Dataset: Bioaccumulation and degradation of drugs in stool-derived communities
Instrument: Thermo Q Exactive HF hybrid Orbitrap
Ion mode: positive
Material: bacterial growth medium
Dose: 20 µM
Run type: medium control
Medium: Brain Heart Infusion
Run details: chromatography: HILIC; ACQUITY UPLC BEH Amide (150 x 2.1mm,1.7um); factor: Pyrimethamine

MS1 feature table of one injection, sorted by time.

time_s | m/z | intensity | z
176 | 476.199 | 3.4e6 | 1
176 | 157.074 | 3.2e6 | -
176 | 361.220 | 1.2e6 | -
176 | 589.310 | 1.2e6 | 2
176 | 95.061 | 1.1e6 | -
176 | 251.192 | 1.0e6 | -
176 | 152.057 | 8.6e5 | -
176 | 404.250 | 8.6e5 | -
176 | 696.008 | 8.3e5 | 3
176 | 290.207 | 8.2e5 | -
176 | 400.719 | 8.0e5 | -
176 | 436.241 | 6.9e5 | -
176 | 342.177 | 5.6e5 | -
176 | 395.204 | 5.2e5 | -
176 | 111.056 | 3.8e5 | -
176 | 246.145 | 3.6e5 | -
177 | 446.261 | 2.7e6 | -
177 | 675.283 | 1.3e6 | 1
177 | 260.172 | 1.2e6 | -
177 | 315.203 | 1.1e6 | -
177 | 193.082 | 1.1e6 | -
177 | 261.119 | 1.1e6 | -
177 | 83.061 | 1.1e6 | -
177 | 414.246 | 9.1e5 | -
177 | 221.077 | 8.7e5 | -
177 | 93.045 | 7.3e5 | -
177 | 427.230 | 6.0e5 | -
177 | 204.087 | 3.5e5 | -
177 | 158.092 | 3.8e6 | -
177 | 257.197 | 2.2e6 | -
177 | 336.140 | 1.4e6 | -
177 | 675.330 | 1.3e6 | -
177 | 400.230 | 1.3e6 | -
177 | 112.087 | 1.2e6 | -
177 | 252.134 | 1.2e6 | -
177 | 181.157 | 1.0e6 | -
177 | 258.187 | 7.6e5 | -
177 | 272.190 | 7.1e5 | -
177 | 574.806 | 5.5e5 | 2
177 | 315.713 | 5.4e5 | -
177 | 457.277 | 2.2e6 | 1
177 | 322.708 | 1.5e6 | -
177 | 174.135 | 1.2e6 | -
177 | 582.301 | 1.1e6 | 2
177 | 408.234 | 9.8e5 | -
177 | 695.673 | 9.6e5 | -
177 | 440.214 | 7.8e5 | -
177 | 241.129 | 6.5e5 | -
177 | 293.706 | 5.7e5 | -
177 | 197.101 | 5.5e5 | -
177 | 533.294 | 5.2e5 | -
177 | 132.105 | 4.0e5 | -
177 | 114.103 | 4.0e5 | -
178 | 301.187 | 9.4e5 | -
178 | 146.613 | 5.8e5 | -
178 | 329.193 | 5.7e5 | -
178 | 220.093 | 5.0e5 | -
178 | 735.374 | 5.0e5 | -
178 | 108.056 | 3.8e5 | -
178 | 293.218 | 2.7e6 | -
178 | 138.137 | 2.7e6 | -
178 | 577.247 | 2.4e6 | 1
178 | 372.224 | 2.3e6 | -
178 | 317.193 | 2.0e6 | -
178 | 263.087 | 1.9e6 | -
178 | 101.108 | 1.2e6 | -
178 | 191.066 | 1.1e6 | -
178 | 438.736 | 9.3e5 | -
178 | 388.231 | 8.3e5 | -
178 | 102.092 | 8.2e5 | -
178 | 111.092 | 4.9e5 | -
178 | 257.234 | 4.6e6 | -
178 | 396.237 | 4.2e6 | 2
178 | 430.241 | 4.2e6 | -
178 | 247.658 | 4.0e6 | -
178 | 490.215 | 3.9e6 | 1
178 | 289.187 | 3.1e6 | -
178 | 213.098 | 3.0e6 | 1
178 | 360.224 | 1.7e6 | -
178 | 313.187 | 1.7e6 | 2
178 | 70.066 | 1.6e6 | -
178 | 112.076 | 1.4e6 | -
178 | 669.351 | 1.2e6 | 2
178 | 431.261 | 6.8e5 | -
178 | 120.607 | 6.5e5 | -
178 | 207.627 | 6.5e5 | -
178 | 147.614 | 6.5e5 | -
178 | 239.648 | 5.8e5 | -
178 | 302.524 | 5.6e5 | -
178 | 611.303 | 5.4e5 | -
178 | 609.299 | 4.8e5 | -
179 | 494.309 | 2.6e6 | 1
179 | 391.201 | 2.3e6 | -
179 | 533.275 | 1.6e6 | -
179 | 347.204 | 1.1e6 | -
179 | 257.179 | 1.0e6 | -
179 | 390.235 | 6.0e5 | -
179 | 445.252 | 4.1e5 | -
179 | 257.124 | 2.2e6 | -
179 | 285.119 | 1.7e6 | -
179 | 558.325 | 1.2e6 | -
179 | 402.234 | 9.7e5 | -
179 | 477.751 | 8.7e5 | 2
179 | 447.257 | 7.6e5 | -
179 | 493.178 | 7.5e5 | -
179 | 411.217 | 6.7e5 | -
179 | 475.288 | 5.4e5 | -
179 | 425.262 | 5.0e5 | -
179 | 99.092 | 4.9e5 | -
179 | 331.198 | 4.2e5 | -
179 | 64.034 | 3.8e5 | -
179 | 229.676 | 3.7e5 | -
180 | 321.140 | 3.6e6 | -
180 | 319.198 | 2.7e6 | -
180 | 391.146 | 2.2e6 | 1
180 | 262.103 | 1.9e6 | -
180 | 375.199 | 1.9e6 | -
180 | 222.656 | 1.7e6 | -
180 | 416.226 | 1.6e6 | -
180 | 657.329 | 1.5e6 | 2
180 | 522.764 | 1.2e6 | 2
180 | 260.053 | 1.2e6 | -
180 | 314.146 | 1.1e6 | -
180 | 695.341 | 1.0e6 | 2
180 | 534.252 | 9.9e5 | -
180 | 249.072 | 8.0e5 | -
180 | 267.156 | 7.2e5 | -
180 | 517.275 | 6.6e5 | -
180 | 64.033 | 6.5e5 | -
180 | 431.240 | 5.6e5 | -
180 | 461.272 | 5.6e5 | -
180 | 340.198 | 5.3e5 | -
180 | 344.721 | 5.2e5 | -
180 | 633.345 | 5.2e5 | -
180 | 549.247 | 5.1e5 | -
180 | 287.148 | 4.5e5 | -
180 | 258.174 | 4.4e5 | -
180 | 443.261 | 4.0e5 | -
180 | 127.087 | 3.6e5 | -
180 | 347.193 | 3.6e6 | 1
180 | 266.179 | 3.2e6 | 2
180 | 208.653 | 3.1e6 | 2
180 | 319.161 | 1.9e6 | -
180 | 318.130 | 1.9e6 | -
180 | 416.298 | 1.5e6 | -
180 | 473.272 | 1.4e6 | -
180 | 219.134 | 1.4e6 | -
180 | 662.823 | 1.4e6 | 2
180 | 578.796 | 1.2e6 | 2
180 | 489.267 | 1.2e6 | -
180 | 221.077 | 1.1e6 | -
180 | 662.318 | 1.0e6 | -
180 | 226.082 | 7.7e5 | -
180 | 225.645 | 6.7e5 | -
180 | 406.157 | 6.0e5 | -
180 | 418.229 | 5.9e5 | -
180 | 80.050 | 5.8e5 | -
180 | 233.125 | 5.7e5 | -
180 | 458.237 | 5.2e5 | -
180 | 291.174 | 4.5e5 | -
180 | 405.746 | 3.9e5 | -
180 | 333.188 | 2.1e6 | -
180 | 251.167 | 2.0e6 | 2
180 | 194.650 | 1.4e6 | 2
180 | 294.148 | 1.4e6 | -
180 | 322.154 | 6.9e5 | -
180 | 548.294 | 4.0e5 | -
180 | 459.329 | 3.8e5 | -
180 | 311.687 | 3.6e5 | -
180 | 401.725 | 3.5e5 | -
181 | 270.120 | 3.0e6 | 1
181 | 338.513 | 1.7e6 | 3
181 | 388.292 | 1.6e6 | 1
181 | 467.741 | 1.4e6 | 2
181 | 523.753 | 1.1e6 | 2
181 | 163.108 | 1.0e6 | -
181 | 409.735 | 8.6e5 | 2
181 | 473.345 | 8.6e5 | -
181 | 374.215 | 8.0e5 | -
181 | 230.168 | 7.1e5 | -
181 | 279.677 | 7.0e5 | -
181 | 244.172 | 6.8e5 | -
181 | 405.210 | 6.3e5 | -
181 | 429.246 | 5.5e5 | -
181 | 287.244 | 5.5e5 | -
181 | 349.217 | 4.8e5 | 2
181 | 448.240 | 4.6e5 | -
181 | 256.645 | 4.6e5 | -
181 | 323.200 | 4.5e5 | -
181 | 406.218 | 4.0e5 | -
181 | 342.141 | 3.6e5 | -
181 | 377.130 | 4.3e6 | 1
181 | 387.713 | 2.9e6 | 2
181 | 649.820 | 2.0e6 | 2
181 | 205.118 | 1.9e6 | -
181 | 361.183 | 1.7e6 | -
181 | 346.209 | 1.1e6 | -
181 | 277.151 | 1.1e6 | -
181 | 215.648 | 1.1e6 | -
181 | 377.203 | 1.0e6 | -
